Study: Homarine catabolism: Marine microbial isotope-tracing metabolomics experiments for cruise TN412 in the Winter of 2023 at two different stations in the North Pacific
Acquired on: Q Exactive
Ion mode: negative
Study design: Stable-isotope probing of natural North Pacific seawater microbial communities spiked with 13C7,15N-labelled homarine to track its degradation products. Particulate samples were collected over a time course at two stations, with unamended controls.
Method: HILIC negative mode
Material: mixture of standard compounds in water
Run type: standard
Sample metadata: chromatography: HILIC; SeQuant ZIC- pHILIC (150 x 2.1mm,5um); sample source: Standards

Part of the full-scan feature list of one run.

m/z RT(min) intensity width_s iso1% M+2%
61.987 3.44 3.0e6 26 - -
61.017 3.44 4.7e5 13 - -
121.051 3.48 9.5e5 33 - -
81.045 3.48 8.3e5 31 - -
66.008 3.48 6.9e5 9 - -
136.051 3.48 6.5e5 40 - -
124.050 3.48 5.4e5 32 - -
149.065 3.54 4.9e5 19 - -
148.062 3.59 7.4e6 20 - -
61.987 3.59 2.8e6 5 - -
61.987 3.65 2.8e6 6 - -
61.987 3.76 2.7e6 4 - -
120.056 3.79 6.6e5 8 - -
61.987 3.85 2.8e6 5 - -
61.017 3.91 5.4e5 5 - -
61.987 3.96 2.9e6 7 - -
61.987 4.11 3.2e6 15 - -
80.964 4.11 5.3e5 31 - -
111.019 4.13 2.8e6 14 4 -
61.016 4.17 4.5e5 4 - -
91.029 4.26 1.7e6 46 - -
132.056 4.26 1.3e6 43 - -
121.051 4.26 6.9e5 46 - -
107.043 4.26 6.7e5 8 6 -
133.051 4.26 5.5e5 27 - -
61.017 4.28 4.9e5 4 - -
61.987 4.40 2.9e6 8 - -
61.987 4.51 2.8e6 6 - -
109.028 4.54 2.3e6 14 - -
108.021 4.54 1.8e6 13 9 -
153.018 4.55 1.7e7 14 8 1
91.029 4.62 1.5e6 11 - -
81.045 4.62 7.2e5 37 - -
121.051 4.62 6.2e5 10 - -
133.051 4.62 5.3e5 29 - -
134.046 4.62 4.4e5 5 - -
61.987 4.66 2.9e6 9 - -
94.979 4.80 2.7e6 105 - -
134.046 4.80 2.1e6 8 - -
248.973 4.83 3.1e7 272 2 -
61.987 4.83 6.0e6 26 - -
61.995 4.83 5.7e6 1493 - -
121.051 4.83 4.4e6 4 5 -
132.056 4.83 4.3e6 4 9 -
91.029 4.83 4.2e6 4 7 -
145.051 4.83 3.5e6 4 6 -
120.056 4.83 2.5e6 4 6 9
66.008 4.83 2.5e6 4 - -
163.062 4.83 2.3e6 4 - -
136.050 4.83 2.2e6 4 8 -
148.051 4.83 2.0e6 4 6 -
105.045 4.83 1.8e6 4 - -
68.013 4.83 1.7e6 4 - -
124.050 4.83 1.7e6 4 - -
147.067 4.83 1.6e6 4 - -
150.066 4.83 1.4e6 4 - -
90.009 4.83 1.4e6 4 - -
123.055 4.83 1.3e6 4 8 -
171.067 4.83 1.3e6 4 - -
175.062 4.83 1.3e6 4 - -
157.051 4.83 1.3e6 4 - -
135.066 4.83 1.2e6 4 - -
177.077 4.83 1.2e6 4 - -
159.067 4.83 1.2e6 4 - -
108.056 4.83 1.1e6 4 - -
134.071 4.83 9.9e5 4 - -
148.062 4.83 9.2e5 4 - -
179.057 4.83 8.9e5 8 - -
138.066 4.83 8.8e5 4 - -
202.073 4.83 8.8e5 5 - -
149.046 4.83 8.8e5 4 - -
162.066 4.83 8.7e5 4 - -
186.078 4.83 8.7e5 4 - -
108.019 4.83 7.8e5 5 - -
123.011 4.83 7.5e5 4 - -
144.056 4.83 7.5e5 4 - -
189.077 4.83 7.4e5 4 - -
225.089 4.83 7.2e5 5 - -
146.071 4.83 6.9e5 4 - -
61.017 4.83 6.8e5 5 - -
200.093 4.83 6.7e5 5 - -
173.082 4.83 6.6e5 4 - -
160.062 4.83 6.6e5 5 - -
135.055 4.83 6.6e5 4 - -
161.046 4.83 6.5e5 5 - -
65.997 4.83 6.4e5 4 - -
111.019 4.83 6.1e5 4 - -
96.055 4.83 6.0e5 4 - -
111.055 4.83 6.0e5 5 - -
67.029 4.83 5.8e5 4 - -
174.078 4.83 5.7e5 4 - -
187.062 4.83 5.7e5 5 - -
172.062 4.83 5.7e5 4 - -
93.008 4.83 5.5e5 4 - -
80.964 4.83 5.4e5 58 - -
198.078 4.83 5.1e5 4 - -
94.003 4.83 4.8e5 6 - -
109.051 4.83 4.7e5 7 - -
152.046 4.83 4.7e5 4 - -
160.051 4.83 4.7e5 5 - -
127.050 4.83 4.5e5 5 - -
161.082 4.83 4.4e5 4 - -
216.088 4.83 4.4e5 4 - -
151.061 4.83 4.4e5 5 - -
164.082 4.83 4.4e5 5 - -
204.088 4.83 4.3e5 4 - -
228.089 4.83 4.3e5 5 - -
201.078 4.83 4.2e5 4 - -
184.062 4.83 4.2e5 5 - -
158.046 4.83 4.2e5 5 - -
108.995 4.91 1.7e7 15 2 5
79.956 4.91 1.3e6 15 - -
134.046 5.10 5.8e6 26 6 -
132.056 5.25 8.9e5 16 - -
126.904 5.27 2.5e7 11 - -
188.905 5.29 4.5e5 9 - -
130.050 5.36 2.2e6 39 - -
80.964 5.42 4.8e5 30 - -
61.987 5.44 8.0e6 12 - -
61.017 5.61 4.6e5 7 - -
126.904 5.64 5.0e5 25 - -
166.017 5.70 9.8e6 22 4 5
61.987 5.90 2.8e6 21 - -
121.051 5.96 7.5e5 19 - -
61.017 6.00 4.8e5 12 - -
91.029 6.11 1.9e6 38 6 2
65.013 6.11 1.6e6 27 4 -
132.056 6.11 1.4e6 37 - -
120.056 6.11 8.7e5 38 - -
145.051 6.11 8.7e5 8 - -
68.013 6.11 8.1e5 27 - -
81.045 6.11 7.4e5 28 - -
121.051 6.11 7.3e5 17 - -
133.051 6.11 6.4e5 38 - -
82.029 6.11 6.2e5 31 - -
66.008 6.11 5.7e5 11 - -
136.051 6.11 5.6e5 37 - -
148.051 6.11 4.9e5 27 - -
147.067 6.11 4.4e5 28 - -
159.067 6.11 4.2e5 28 - -
123.055 6.13 5.2e5 28 - -
163.062 6.13 4.9e5 27 8 -
76.969 6.29 4.9e5 168 - -
124.050 6.41 7.9e5 15 - -
61.987 6.44 2.9e6 13 - -
124.050 6.47 6.2e5 9 9 -
111.019 6.49 3.2e6 22 - -
243.062 6.49 1.0e6 18 10 -
306.058 6.49 5.5e5 23 - -
61.017 6.49 4.6e5 5 - -
107.043 6.58 5.1e5 15 - -
80.964 6.66 4.7e5 109 - -
61.987 6.69 2.8e6 16 - -
121.051 6.69 9.6e5 4 - -
61.001 6.69 4.4e5 32 - -
76.969 6.74 5.0e5 22 - -
61.987 6.84 2.7e6 7 - -
91.029 6.88 1.3e6 5 - -
121.051 6.88 1.1e6 4 - -
133.051 6.88 7.3e5 4 - -
163.062 6.88 5.9e5 4 - -
66.008 6.88 5.3e5 4 - -
136.051 6.88 4.8e5 5 - -
147.067 6.88 4.5e5 4 - -
61.016 6.91 6.5e5 9 - -
91.029 6.94 6.0e5 6 - -
61.987 7.08 2.8e6 22 - -
135.030 7.19 2.8e6 15 - -
121.051 7.25 1.1e6 6 - -
66.008 7.25 9.4e5 4 - -
145.051 7.25 9.1e5 6 9 -
136.051 7.25 6.5e5 6 - -
163.062 7.25 5.7e5 6 - -
124.050 7.25 4.8e5 6 - -
61.987 7.39 2.6e6 4 - -
61.017 7.39 5.2e5 5 - -
61.987 7.43 2.9e6 30 - -
130.086 7.48 1.3e6 14 6 -
82.029 7.62 6.5e5 19 - -
328.045 7.68 3.1e6 18 11 2
61.017 7.68 5.9e5 4 - -
107.043 7.69 5.6e5 15 - -
91.029 7.75 2.0e6 15 - -
132.056 7.75 1.7e6 10 - -
121.051 7.75 1.3e6 4 - -
145.051 7.75 1.1e6 8 6 -
120.056 7.75 1.0e6 9 7 -
66.008 7.75 8.4e5 4 - -
148.051 7.75 8.3e5 4 - -
68.013 7.75 8.1e5 15 - -
136.051 7.75 8.1e5 5 - -
133.051 7.75 7.7e5 8 6 26
163.062 7.75 7.3e5 4 - -
150.066 7.75 5.8e5 10 - -
123.055 7.75 5.5e5 22 - -
124.050 7.75 5.0e5 9 - -
159.067 7.75 5.0e5 8 - -
147.067 7.75 4.9e5 8 - -
175.062 7.75 4.7e5 4 - -
90.009 7.75 4.2e5 9 - -
